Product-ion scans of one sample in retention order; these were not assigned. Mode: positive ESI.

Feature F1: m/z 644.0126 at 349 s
small peaks (0-8%): 89.0622, 285.9274 | mid-size peaks (8-33%): 81.0364, 144.0999, 152.0276, 157.0675, 204.9256, 207.0060, 243.0287, 276.0591, 281.0363, 317.0576, 318.9403, 450.9998, 584.5297, 598.3209, 610.6437 | big peaks (33-100%): 644.0063

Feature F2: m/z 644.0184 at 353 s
small peaks (0-8%): 132.9237, 151.1059, 462.2522, 465.2422, 477.2769, 507.7894, 519.0363, 580.6375, 589.7767, 608.3667, 609.9533, 631.0364 | mid-size peaks (8-33%): 132.0949, 207.0040, 555.3615, 561.1979 | big peaks (33-100%): 317.0606, 644.0102

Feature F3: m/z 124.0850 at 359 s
small peaks (0-8%): 124.0411 | mid-size peaks (8-33%): 123.0886, 123.1056 | big peaks (33-100%): 124.0868

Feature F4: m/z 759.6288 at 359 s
small peaks (0-8%): 125.0011, 145.0505, 228.0085, 274.0917, 303.1260, 303.1856, 396.8506, 399.9185, 454.2196, 642.8216, 678.9283, 687.9702, 696.9970, 706.9898 | mid-size peaks (8-33%): 185.0767, 647.1182, 759.6369 | big peaks (33-100%): 184.0699

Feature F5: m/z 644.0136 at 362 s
small peaks (0-8%): 172.9786, 363.0019 | mid-size peaks (8-33%): 178.0126, 207.0082, 286.9868, 317.0615, 326.2686, 341.3033, 385.9446, 406.8700, 419.2177, 435.4773, 599.2024, 599.8264, 602.0178, 611.2101, 625.0178 | big peaks (33-100%): 644.0061

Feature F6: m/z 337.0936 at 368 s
big peaks (33-100%): 82.9433, 161.0086, 166.9179, 168.9745, 190.9613, 199.0798, 216.0118, 238.1927, 241.8143, 248.9087, 278.8877, 307.9803, 308.9379, 311.1960, 316.1795, 317.1401, 332.8015, 335.1347

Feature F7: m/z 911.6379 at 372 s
small peaks (0-8%): 120.0751, 266.1487, 357.0378, 545.4104, 559.8803, 611.0649, 629.8618, 729.5046, 806.9803, 857.8689, 887.0317 | mid-size peaks (8-33%): 207.0152, 279.1253, 522.2355, 665.3501, 821.2504, 882.5193 | big peaks (33-100%): 911.6356

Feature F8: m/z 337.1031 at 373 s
small peaks (0-8%): 137.9881, 186.0480, 190.0305, 219.0932, 250.2572, 275.0205, 296.9829, 317.1994, 323.1484, 335.1626 | mid-size peaks (8-33%): 93.0738, 118.9219, 331.2158 | big peaks (33-100%): 337.1020

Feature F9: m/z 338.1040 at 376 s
mid-size peaks (8-33%): 85.1011, 117.0268, 134.9987, 135.1141, 151.0916, 168.0696, 184.1684, 238.8669, 248.9644, 252.9537, 255.0310, 256.1087, 265.1295, 282.1447, 289.9677, 290.8388, 313.7183 | big peaks (33-100%): 338.1059

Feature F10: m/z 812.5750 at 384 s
mid-size peaks (8-33%): 155.0080, 168.9321, 184.0388, 185.0739, 246.1563, 264.2661, 280.3039, 308.2809, 326.3004, 363.0563, 550.5098, 697.7748, 742.4974, 750.5126, 808.6361, 810.5972 | big peaks (33-100%): 184.0735, 552.5356

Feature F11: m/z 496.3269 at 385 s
small peaks (0-8%): 104.1024, 237.8789, 407.9850, 444.7136 | mid-size peaks (8-33%): 109.0957, 288.1444, 313.2729, 421.2797, 445.4745, 454.5350, 461.0112, 463.1753, 465.0367, 466.0992, 480.2594, 483.0365, 483.5643 | big peaks (33-100%): 496.3308

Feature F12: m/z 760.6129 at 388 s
small peaks (0-8%): 86.1004, 140.0661, 185.0613, 241.0259, 264.2748, 282.2825, 308.9545, 312.8846, 341.2281, 342.8419, 344.9068, 486.7530, 533.7905, 638.2413, 693.1520, 729.6808, 732.9624 | big peaks (33-100%): 184.0720

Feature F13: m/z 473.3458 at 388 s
small peaks (0-8%): 86.0977, 89.0611, 153.0553, 190.9512, 274.9237, 285.2511, 357.0334, 456.1891 | mid-size peaks (8-33%): 117.0882, 154.0411, 278.1089, 284.9741, 385.1819, 391.3369, 436.3487, 452.4602, 471.2788 | big peaks (33-100%): 473.3429

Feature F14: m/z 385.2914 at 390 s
small peaks (0-8%): 133.9675, 187.0771, 198.1912, 253.9698, 273.1765, 299.1764, 302.9026, 303.8972, 313.1656, 331.2031, 336.8844, 351.0057, 377.0931, 383.2372 | mid-size peaks (8-33%): 184.0695, 324.3192, 369.0732 | big peaks (33-100%): 385.2939

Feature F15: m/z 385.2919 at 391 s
small peaks (0-8%): 128.0184, 204.0925, 215.0187, 241.0739, 302.9729, 316.8301, 321.9102, 326.2013, 327.0432, 331.2071, 336.0382, 343.2143, 383.2135 | mid-size peaks (8-33%): 123.0430, 316.9896, 343.1074, 383.2619 | big peaks (33-100%): 385.2954

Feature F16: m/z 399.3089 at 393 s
small peaks (0-8%): 151.9776, 283.2668, 314.8354, 321.1858, 356.9652, 379.0163, 397.2933 | mid-size peaks (8-33%): 99.9877, 109.0637, 150.0202, 261.0967, 299.1594, 300.0362, 354.9076, 356.2222, 357.9955, 363.9124 | big peaks (33-100%): 399.3048

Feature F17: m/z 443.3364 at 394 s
small peaks (0-8%): 149.1341, 290.9519, 298.9858, 316.9880, 352.9612, 360.2440, 398.3963, 401.2603, 406.1929, 420.3235, 427.2020 | mid-size peaks (8-33%): 254.8819, 294.9583, 300.2415, 331.2055, 408.3033 | big peaks (33-100%): 443.3311

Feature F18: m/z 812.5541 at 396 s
small peaks (0-8%): 96.0494, 237.0668, 253.2178, 362.8279, 497.2336, 508.9714, 516.5045, 518.4978, 574.7994, 659.1321, 665.2742, 717.5592, 810.5682 | mid-size peaks (8-33%): 308.3055, 553.5395, 554.5436 | big peaks (33-100%): 184.0719, 552.5402

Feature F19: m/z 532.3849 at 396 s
mid-size peaks (8-33%): 162.9783, 195.0178, 209.1014, 246.9262, 262.9315, 282.2244, 287.9323, 310.0283, 366.2477, 377.0346, 378.9699, 401.2350, 454.2140, 466.2325, 479.1481, 502.9797, 517.2628 | big peaks (33-100%): 532.3885

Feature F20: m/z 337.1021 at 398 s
small peaks (0-8%): 109.1047, 151.0770, 188.9207, 232.8588, 241.0963, 306.0914, 314.0360, 317.0298, 335.1879 | mid-size peaks (8-33%): 261.8226, 279.9906, 325.3648 | big peaks (33-100%): 337.0996

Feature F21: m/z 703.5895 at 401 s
small peaks (0-8%): 121.0980, 125.0021, 142.0305, 243.2859, 294.8556, 337.0627, 409.1207, 491.1738, 566.5522, 640.2372, 641.0141, 660.9148, 678.5952, 680.8339, 701.5165 | mid-size peaks (8-33%): 644.0130, 703.5830 | big peaks (33-100%): 184.0724

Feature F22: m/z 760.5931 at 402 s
small peaks (0-8%): 104.1069, 153.1905, 381.2117, 739.1635 | mid-size peaks (8-33%): 185.0703, 760.5929 | big peaks (33-100%): 184.0724

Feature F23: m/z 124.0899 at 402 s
small peaks (0-8%): 83.0645, 115.9657 | mid-size peaks (8-33%): 84.9615 | big peaks (33-100%): 124.0870

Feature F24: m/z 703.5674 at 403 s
small peaks (0-8%): 149.0607, 175.1356, 247.0685, 272.8990, 286.9944, 352.9148, 376.9427, 427.8335, 496.9477, 644.0220, 656.9377, 701.5430 | mid-size peaks (8-33%): 124.9982, 184.0369, 185.0761, 658.4839, 703.5775 | big peaks (33-100%): 184.0727

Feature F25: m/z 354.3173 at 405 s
big peaks (33-100%): 97.1067, 113.0785, 113.0985, 131.0028, 184.0741, 185.0719, 190.9616, 256.2592, 256.9912, 295.2751, 312.8242, 331.3027, 333.0597, 338.8241

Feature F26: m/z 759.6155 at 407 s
small peaks (0-8%): 124.9978, 185.0754, 756.5573 | big peaks (33-100%): 184.0725

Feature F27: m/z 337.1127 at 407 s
big peaks (33-100%): 133.1016, 141.1620, 169.1021, 170.8601, 211.0099, 265.1128, 265.2001, 279.1622, 291.0176, 307.1270, 318.2803, 319.1266

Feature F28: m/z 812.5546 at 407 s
small peaks (0-8%): 273.9685, 292.1175, 304.1721, 327.2999, 339.8805, 341.3123, 352.8804, 356.9879, 550.5157, 552.4602, 757.0665, 809.6473 | mid-size peaks (8-33%): 124.9988, 184.0348, 553.5352, 554.5373 | big peaks (33-100%): 184.0719, 552.5339

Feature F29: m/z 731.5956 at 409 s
small peaks (0-8%): 86.0965, 99.9871, 124.9994, 151.1467, 184.0439, 185.0770, 210.9226, 328.9442, 479.0507, 620.9865, 668.9457, 728.4293, 728.9848 | mid-size peaks (8-33%): 731.6062 | big peaks (33-100%): 184.0726

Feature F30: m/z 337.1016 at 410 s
small peaks (0-8%): 84.0857, 117.0900, 193.1180, 295.9596, 330.9459, 334.3529 | mid-size peaks (8-33%): 202.1097, 249.1137, 273.1516, 291.0704, 321.6569 | big peaks (33-100%): 337.1056

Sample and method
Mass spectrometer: impact
Sample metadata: run type: blank; method: C18 reverse phase, ESI positive, Maxis Impact HD
Title: Malawi Legume Study
Tags: Stool, metabolomics
